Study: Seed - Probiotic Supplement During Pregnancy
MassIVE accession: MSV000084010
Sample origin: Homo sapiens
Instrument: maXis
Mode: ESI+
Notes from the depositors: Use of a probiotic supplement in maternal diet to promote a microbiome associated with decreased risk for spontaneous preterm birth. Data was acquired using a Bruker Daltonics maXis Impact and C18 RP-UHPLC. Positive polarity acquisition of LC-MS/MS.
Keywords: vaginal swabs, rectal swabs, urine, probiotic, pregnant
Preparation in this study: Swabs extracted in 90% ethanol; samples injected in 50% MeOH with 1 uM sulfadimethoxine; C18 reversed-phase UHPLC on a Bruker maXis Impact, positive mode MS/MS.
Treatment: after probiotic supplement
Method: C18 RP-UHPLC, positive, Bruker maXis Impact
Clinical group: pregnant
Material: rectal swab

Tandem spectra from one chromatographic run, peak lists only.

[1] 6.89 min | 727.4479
89.063	1
121.068	1
133.090	2
177.117	1
247.212	1
291.238	1
724.437	1
724.940	1
725.441	1
727.447	100

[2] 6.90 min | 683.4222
89.064	1
121.069	1
133.090	2
177.117	1
247.211	1
291.237	1
640.368	1
680.411	1
680.913	1
681.417	1
683.420	100

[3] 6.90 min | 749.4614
89.064	1
121.069	1
133.091	2
144.081	1
165.095	1
177.116	1
247.213	1
291.239	1
683.423	2
683.920	1
684.425	1
691.403	1
705.433	1
705.937	1
706.432	1
746.447	1
746.956	1
747.472	1
747.959	1
749.460	100

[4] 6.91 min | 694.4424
89.063	15
133.090	22
144.081	12
166.095	10
177.117	13
221.143	6
247.211	16
291.238	11
337.113	12
407.212	14
451.239	17
495.268	14
661.407	100
661.907	69
662.409	33
662.911	9
669.388	19
669.892	11
690.910	8
691.408	21
691.909	11
692.409	8

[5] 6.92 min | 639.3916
89.063	1
121.068	1
133.090	2
165.095	1
177.116	1
247.211	1
596.338	1
636.381	2
636.884	1
637.384	1
639.391	100

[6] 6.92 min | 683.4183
89.063	1
102.071	1
121.068	1
133.089	1
177.115	1
247.210	1
291.236	1
605.432	2
606.437	1
617.379	1
680.410	1
680.913	1
681.413	1
683.417	100

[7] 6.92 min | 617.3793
89.063	1
121.068	1
133.089	2
177.116	1
247.211	1
291.237	1
540.013	1
574.324	1
614.369	2
614.871	1
615.371	1
617.377	100

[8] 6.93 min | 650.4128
89.063	16
121.068	6
133.090	19
144.081	10
177.116	10
233.074	5
247.210	13
291.236	9
407.210	14
451.236	20
495.261	11
603.339	5
617.377	100
617.879	76
618.380	28
618.882	8
625.359	21
625.860	14
626.361	5
646.880	7
647.378	14
647.878	9

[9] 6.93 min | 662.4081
89.063	3
121.068	2
133.089	5
247.210	3
291.239	2
595.362	2
658.896	3
659.399	3
660.899	2
662.407	100

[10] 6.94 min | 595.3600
89.062	1
121.067	1
133.088	2
177.115	1
247.209	1
532.288	1
552.304	1
592.351	2
592.852	1
593.352	1
595.359	100

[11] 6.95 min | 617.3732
89.062	1
121.067	1
133.088	1
177.115	1
247.208	1
337.108	1
393.975	1
455.992	1
475.994	1
477.993	1
540.010	3
554.305	1
558.018	1
614.362	2
614.862	1
615.367	1
617.372	100

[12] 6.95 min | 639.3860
89.062	1
121.066	1
124.083	1
133.088	2
177.115	1
247.207	1
291.233	1
365.138	1
573.348	1
636.374	2
636.877	1
637.382	1
639.385	100

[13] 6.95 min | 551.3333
89.062	1
121.067	1
133.089	1
247.207	1
508.280	1
548.325	2
548.826	2
549.329	1
551.333	100

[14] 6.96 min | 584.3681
85.104	9
89.062	25
121.068	16
133.088	34
144.079	8
147.084	11
165.094	9
177.114	22
247.210	20
363.180	14
393.225	9
407.208	28
451.234	25
495.262	18
537.304	9
551.333	100
551.835	57
552.337	22
552.836	9
559.313	23
581.336	33
582.336	19

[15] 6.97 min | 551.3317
89.062	1
121.067	1
133.088	1
247.209	1
488.261	1
548.324	3
548.825	2
549.326	1
551.331	100

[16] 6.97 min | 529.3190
89.061	1
102.070	1
121.067	1
133.088	1
177.114	1
247.207	1
526.311	3
526.811	2
527.315	1
529.318	100

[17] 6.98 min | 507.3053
89.062	1
121.068	2
133.089	2
177.114	1
243.124	1
247.206	1
287.147	1
291.236	1
331.178	1
375.198	1
407.207	1
451.234	1
464.248	1
504.296	4
504.798	3
505.299	2
507.305	100

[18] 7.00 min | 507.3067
89.063	1
121.067	2
133.088	2
165.094	1
177.114	1
243.123	1
271.154	1
287.151	1
331.176	1
375.205	1
407.207	1
415.186	1
419.229	1
433.195	1
435.206	1
444.241	1
451.208	1
464.260	1
504.299	4
504.798	2
505.309	1
507.306	100

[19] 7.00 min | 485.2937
89.061	2
121.066	2
133.088	1
177.113	1
199.095	1
200.105	1
214.121	1
243.123	1
247.204	1
271.154	2
287.147	1
331.176	1
375.205	1
397.272	1
419.228	1
422.225	1
435.216	1
463.259	1
482.282	3
482.787	5
483.290	2
485.292	100

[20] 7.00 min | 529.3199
85.105	1
89.061	2
102.070	1
121.066	2
133.089	1
144.078	1
149.097	1
177.117	1
233.084	1
247.205	1
347.173	1
375.198	1
407.209	1
451.236	1
466.249	1
526.310	3
526.646	3
526.810	3
526.978	3
527.314	3
527.648	1
529.319	100

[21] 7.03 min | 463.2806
89.062	4
121.067	8
243.121	4
331.174	6
379.164	43
380.165	13
385.181	11
397.176	46
398.180	11
415.186	49
416.191	10
417.179	5
433.197	100
434.198	17
435.196	8
437.184	4
444.217	6
451.207	44
452.210	8
460.269	6
460.779	5
461.287	7

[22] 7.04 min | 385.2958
145.102	1
341.215	1
342.215	1
383.247	1
383.329	1
385.296	100

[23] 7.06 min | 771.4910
89.063	1
133.086	1
341.212	1
385.188	1
595.356	1
734.452	2
734.948	1
735.439	1
769.468	1
769.505	1
771.490	100

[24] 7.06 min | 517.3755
89.063	1
133.088	1
411.135	1
413.147	1
431.158	1
449.170	1
517.375	100

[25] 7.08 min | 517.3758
89.062	1
133.088	1
385.182	1
395.135	1
411.129	1
413.148	1
431.159	1
449.168	2
450.178	1
454.177	1
515.327	1
515.365	1
517.376	100

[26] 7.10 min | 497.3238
89.063	2
102.070	1
121.070	1
124.084	1
133.088	3
177.115	1
233.073	1
277.098	1
379.165	2
397.178	2
415.187	3
433.198	2
451.212	1
494.314	3
494.813	2
495.318	3
497.323	100

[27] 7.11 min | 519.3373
89.063	2
133.090	1
395.134	1
413.147	1
431.160	1
449.170	1
463.308	1
516.327	3
516.831	2
517.376	62
519.337	100

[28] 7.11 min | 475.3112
89.063	2
133.089	3
331.195	1
395.138	2
411.132	1
413.145	1
431.157	2
449.169	2
472.301	4
472.805	4
473.349	100
475.310	87

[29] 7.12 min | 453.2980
89.062	4
124.082	1
133.090	3
177.116	1
196.089	1
221.139	1
233.071	1
251.083	1
275.107	1
277.097	1
383.314	1
385.183	4
386.194	1
428.780	1
450.287	6
450.790	3
451.292	2
451.797	1
453.296	100

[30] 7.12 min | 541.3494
89.063	1
133.086	1
177.113	1
233.081	1
433.199	1
538.341	2
538.846	1
539.346	2
539.653	1
541.349	100

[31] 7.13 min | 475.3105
71.089	1
89.062	3
102.071	1
133.089	1
177.114	1
233.073	1
254.980	1
331.195	1
395.143	1
411.135	1
413.146	1
419.277	1
431.158	1
449.171	1
472.304	4
472.801	3
473.349	55
475.309	100

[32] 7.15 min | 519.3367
89.062	1
133.088	1
449.173	1
516.327	2
516.836	1
517.377	9
519.337	100

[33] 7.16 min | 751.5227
749.508	1
751.523	100

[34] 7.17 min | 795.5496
795.549	100

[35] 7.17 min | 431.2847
89.061	5
102.070	2
105.035	2
124.081	2
133.088	8
145.019	2
147.122	2
163.150	1
171.115	2
175.096	1
177.114	3
207.061	3
233.069	3
251.086	2
277.095	2
406.261	3
406.767	4
428.276	9
428.777	7
429.279	10
429.322	30
431.283	100

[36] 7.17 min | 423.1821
71.088	4
89.063	5
133.087	10
161.068	3
301.144	39
302.146	10
321.225	3
337.091	3
379.170	5
380.169	4
385.181	11
415.190	8
416.190	4
420.285	45
421.283	13
423.183	100

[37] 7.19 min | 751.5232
751.523	100

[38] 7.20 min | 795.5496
795.549	100

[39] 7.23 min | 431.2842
73.033	2
85.103	2
89.063	5
102.070	2
133.089	5
145.019	2
173.135	2
189.049	3
196.090	2
197.136	2
207.057	2
233.074	3
277.100	2
428.272	5
428.774	13
429.324	62
429.779	2
431.283	100

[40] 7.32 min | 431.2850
133.088	1
428.274	2
428.777	4
429.323	100
431.283	20

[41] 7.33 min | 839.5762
837.557	1
839.576	100

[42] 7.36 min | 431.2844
89.064	3
107.087	1
133.089	3
163.034	1
251.087	1
293.144	1
428.222	1
428.277	6
428.775	5
429.214	2
429.322	100
431.283	48

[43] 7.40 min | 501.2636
158.986	6
215.048	23
216.050	3
233.063	3
271.077	3
327.137	3
343.132	8
345.151	7
371.128	13
389.139	3
399.196	14
401.209	7
427.188	9
428.192	4
443.341	3
445.200	27
446.206	7
497.827	3
498.327	8
498.822	3
499.365	5
501.263	100

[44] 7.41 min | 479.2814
109.008	3
137.003	54
138.004	2
145.008	4
147.023	5
163.018	2
173.002	7
175.019	2
191.014	15
193.063	3
200.997	10
219.008	100
220.012	8
237.019	8
275.072	6
293.080	6
349.147	4
359.190	4
475.814	2
476.312	7
476.813	5
477.325	12

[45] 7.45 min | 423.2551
134.987	21
152.998	23
162.982	36
163.985	2
180.993	100
181.996	5
182.997	1
199.003	6
237.055	4
311.129	1

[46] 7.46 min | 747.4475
89.063	1
133.089	2
179.072	2
259.037	2
315.100	4
333.111	2
371.163	2
389.175	9
390.179	2
445.237	100
446.240	33
447.242	4

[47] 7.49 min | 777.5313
133.090	1
259.039	1
315.098	2
316.109	1
333.116	1
355.286	93
356.289	21
357.293	3
371.163	2
389.175	7
390.178	1
445.237	100
446.240	25
447.242	5
663.472	1
707.498	18
708.502	5
709.504	1
777.531	1

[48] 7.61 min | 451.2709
133.091	1
171.122	1
321.137	1
385.357	1
395.207	10
396.213	1
449.287	2
451.270	100

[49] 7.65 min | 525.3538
89.061	2
133.090	2
175.158	1
523.312	1
525.354	100

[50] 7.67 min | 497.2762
95.086	1
169.053	1
267.167	1
285.179	2
293.140	2
294.147	1
303.187	1
311.078	1
311.150	1
367.141	2
367.213	2
385.164	1
395.209	3
396.214	1
423.204	3
441.213	14
442.220	3
443.226	1
453.340	1
495.305	1
495.342	1
497.275	100

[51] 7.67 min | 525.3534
85.103	2
89.061	8
133.089	11
191.109	2
273.179	2
327.197	2
522.344	2
522.384	2
522.837	3
525.353	100

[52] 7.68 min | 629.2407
133.091	1
138.092	1
139.074	1
163.074	2
189.019	1
261.113	32
262.116	3
287.092	2
303.196	1
325.210	1
409.129	24
410.132	6
411.136	2
507.201	4
508.204	2
559.297	6
560.298	2
626.014	2
626.344	2
626.380	1
627.418	1
629.240	100

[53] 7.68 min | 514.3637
89.062	18
124.991	17
133.089	100
177.117	25
210.053	13
239.154	17
313.202	13
389.254	32
391.148	13
435.369	16
443.334	27
447.298	18
457.358	16
511.336	60
511.830	26
512.273	14
512.328	20
514.367	18

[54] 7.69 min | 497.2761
151.041	1
169.053	1
293.139	2
295.150	1
303.186	1
311.077	1
321.138	1
367.140	4
367.211	3
368.147	1
385.147	2
386.158	1
395.209	4
423.197	2
441.214	17
442.216	3
443.222	1
497.276	100

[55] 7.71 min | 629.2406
189.021	1
243.105	2
261.112	30
262.116	5
287.091	2
385.163	2
409.130	26
410.132	4
411.137	1
507.203	13
508.208	4
509.202	2
549.317	1
626.012	2
626.340	3
627.347	1
627.376	2
627.422	1
629.239	100

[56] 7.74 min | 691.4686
149.063	2
355.288	2
395.377	3
507.373	2
575.421	3
688.457	3
689.360	2
689.427	6
689.479	7
691.470	100

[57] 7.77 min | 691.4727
571.422	100
572.424	20
633.469	20
670.686	24
688.437	31
689.429	28
689.481	36

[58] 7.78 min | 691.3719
571.430	2
572.432	1
688.456	1
689.435	1
689.488	1
691.371	100

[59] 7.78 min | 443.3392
109.104	7
119.086	5
121.104	4
133.104	3
287.204	4
441.322	7
443.338	100

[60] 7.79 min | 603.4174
89.063	42
601.291	32
601.378	44
601.425	100
